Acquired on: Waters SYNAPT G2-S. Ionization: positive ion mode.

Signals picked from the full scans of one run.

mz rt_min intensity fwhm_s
637.304 0.38 9.5e2 8
141.959 0.38 9.4e2 16
361.196 0.38 9.4e2 9
151.937 0.38 9.3e2 9
226.123 0.38 9.2e2 5
381.227 0.38 9.1e2 5
292.105 0.38 9.1e2 8
216.063 0.38 8.9e2 9
339.198 0.38 8.8e2 7
121.065 0.38 8.7e2 13
175.088 0.38 8.7e2 6
130.958 0.38 8.7e2 11
372.347 0.38 8.5e2 8
495.300 0.38 8.3e2 10
319.150 0.38 8.0e2 8
393.205 0.38 7.6e2 12
90.903 0.38 7.4e2 10
251.125 0.38 7.1e2 9
154.991 0.38 7.1e2 8
193.930 0.38 6.9e2 13
287.085 0.38 6.8e2 5
165.085 0.38 6.3e2 8
141.921 0.38 5.9e2 6
165.054 0.38 5.9e2 6
114.965 0.38 5.3e2 16
375.815 0.38 5.1e2 7
104.062 0.40 2.6e4 7
335.004 0.40 2.2e4 7
208.099 0.40 1.7e4 7
453.167 0.40 1.3e4 9
209.107 0.40 1.2e4 7
105.069 0.40 9.7e3 7
347.183 0.40 8.6e3 8
299.294 0.40 6.9e3 8
225.102 0.40 6.7e3 7
413.266 0.40 6.6e3 14
271.263 0.40 5.1e3 8
107.049 0.40 4.7e3 9
359.023 0.40 4.5e3 9
353.670 0.40 4.2e3 7
149.060 0.40 3.8e3 8
203.106 0.40 3.5e3 9
711.030 0.40 3.1e3 7
207.092 0.40 3.0e3 7
353.783 0.40 2.8e3 9
353.314 0.40 2.7e3 4
327.010 0.40 2.5e3 9
442.170 0.40 2.5e3 16
353.538 0.40 2.3e3 7
353.383 0.40 2.2e3 7
353.462 0.40 2.1e3 8
353.436 0.40 1.9e3 10
163.112 0.40 1.9e3 8
221.117 0.40 1.8e3 8
321.131 0.40 1.7e3 8
353.406 0.40 1.6e3 8
353.803 0.40 1.6e3 7
794.919 0.40 1.6e3 4
311.100 0.40 1.6e3 9
397.382 0.40 1.6e3 14
452.939 0.40 1.5e3 7
441.296 0.40 1.5e3 11
409.175 0.40 1.5e3 7
353.596 0.40 1.4e3 9
353.507 0.40 1.4e3 8
353.415 0.40 1.4e3 6
353.331 0.40 1.3e3 10
269.099 0.40 1.3e3 8
293.208 0.40 1.2e3 14
135.056 0.40 1.1e3 6
312.326 0.40 1.1e3 15
387.193 0.40 1.1e3 6
369.010 0.40 1.0e3 7
193.098 0.40 1.0e3 7
516.242 0.40 1.0e3 8
124.039 0.40 9.9e2 5
367.136 0.40 9.6e2 9
395.029 0.40 9.5e2 9
788.974 0.40 9.2e2 4
551.371 0.40 9.0e2 10
169.088 0.40 8.2e2 10
307.190 0.40 8.2e2 8
203.143 0.40 7.7e2 9
98.961 0.40 7.6e2 6
137.964 0.40 7.6e2 16
435.201 0.40 6.9e2 6
279.195 0.40 6.9e2 10
279.232 0.40 6.7e2 6
182.981 0.40 6.4e2 7
329.175 0.40 6.1e2 11
360.249 0.40 5.8e2 9
275.163 0.40 5.5e2 7
141.983 0.40 5.5e2 15
553.391 0.41 1.9e4 9
531.408 0.41 1.2e4 12
401.144 0.41 6.4e3 16
615.337 0.41 5.0e3 14
219.174 0.41 4.8e3 13
605.309 0.41 4.1e3 15
353.772 0.41 2.9e3 7
353.188 0.41 2.6e3 8
353.683 0.41 2.3e3 6
353.631 0.41 2.0e3 8
353.702 0.41 2.0e3 8
249.185 0.41 1.8e3 10
166.083 0.41 1.7e3 10
338.342 0.41 1.7e3 10
353.168 0.41 1.4e3 8
235.169 0.41 1.3e3 13
353.366 0.41 1.2e3 5
423.285 0.41 1.2e3 9
379.704 0.41 1.0e3 12
659.289 0.41 9.4e2 9
331.167 0.41 9.3e2 10
416.935 0.41 9.3e2 11
191.143 0.41 8.8e2 14
419.155 0.41 8.6e2 12
353.342 0.41 7.8e2 9
147.080 0.41 7.7e2 9
139.924 0.41 7.6e2 12
321.240 0.41 7.5e2 10
537.807 0.41 7.4e2 20
570.389 0.41 6.9e2 7
317.166 0.41 6.5e2 7
354.680 0.41 6.4e2 6
132.956 0.41 5.9e2 12
685.435 0.43 2.1e4 12
663.454 0.43 1.3e4 14
542.373 0.43 3.6e3 11
607.391 0.43 2.3e3 14
414.936 0.43 2.0e3 10
353.289 0.43 1.6e3 13
353.231 0.43 1.5e3 4
538.326 0.43 1.2e3 19
589.337 0.43 1.1e3 14
538.522 0.43 1.1e3 20
538.048 0.43 9.3e2 19
551.328 0.43 7.6e2 13
623.334 0.43 7.4e2 10
613.339 0.43 6.7e2 18
646.355 0.43 6.2e2 12
701.410 0.45 2.6e3 16
575.392 0.45 2.1e3 18
806.507 0.45 1.4e3 13
538.456 0.45 1.4e3 13
537.870 0.45 1.2e3 10
822.480 0.45 1.1e3 14
369.196 0.45 1.1e3 12
537.688 0.45 1.1e3 8
632.341 0.45 9.0e2 10
538.696 0.45 8.0e2 6
667.300 0.45 7.8e2 12
1061.390 0.45 6.4e2 10
71.085 0.45 5.7e2 17
569.365 0.47 5.8e3 21
534.386 0.47 4.2e3 11
521.421 0.47 4.0e3 13
523.379 0.47 2.3e3 13
537.767 0.47 1.3e3 9
538.464 0.47 1.3e3 16
569.389 0.47 1.2e3 9
538.532 0.47 1.1e3 19
609.414 0.47 8.4e2 10
536.383 0.47 8.1e2 13
651.330 0.47 7.7e2 11
526.397 0.47 7.6e2 13
537.637 0.47 7.0e2 9
537.395 0.48 1.9e6 17
515.413 0.48 1.8e5 14
329.214 0.48 1.1e4 18
385.172 0.48 8.6e3 18
599.365 0.48 5.5e3 15
143.016 0.48 3.7e3 17
595.353 0.48 2.9e3 17
538.434 0.48 2.8e3 11
347.225 0.48 2.1e3 19
537.984 0.48 1.4e3 7
577.334 0.48 1.3e3 18
538.016 0.48 1.1e3 10
538.146 0.48 1.1e3 11
410.220 0.48 1.0e3 16
216.984 0.48 1.0e3 19
526.899 0.48 9.8e2 9
537.781 0.48 9.3e2 11
594.415 0.48 8.9e2 9
579.333 0.48 8.8e2 15
537.822 0.48 8.5e2 16
543.876 0.48 8.1e2 9
537.647 0.48 7.9e2 10
657.325 0.48 7.8e2 12
538.212 0.48 6.9e2 19
539.345 0.48 6.4e2 14
371.717 0.48 6.3e2 9
539.320 0.48 5.8e2 9
539.171 0.48 5.2e2 6
539.111 0.48 4.9e2 10
538.246 0.48 4.6e2 17
416.213 0.48 4.0e2 9
551.411 0.52 2.4e3 19
583.388 0.52 1.1e3 13
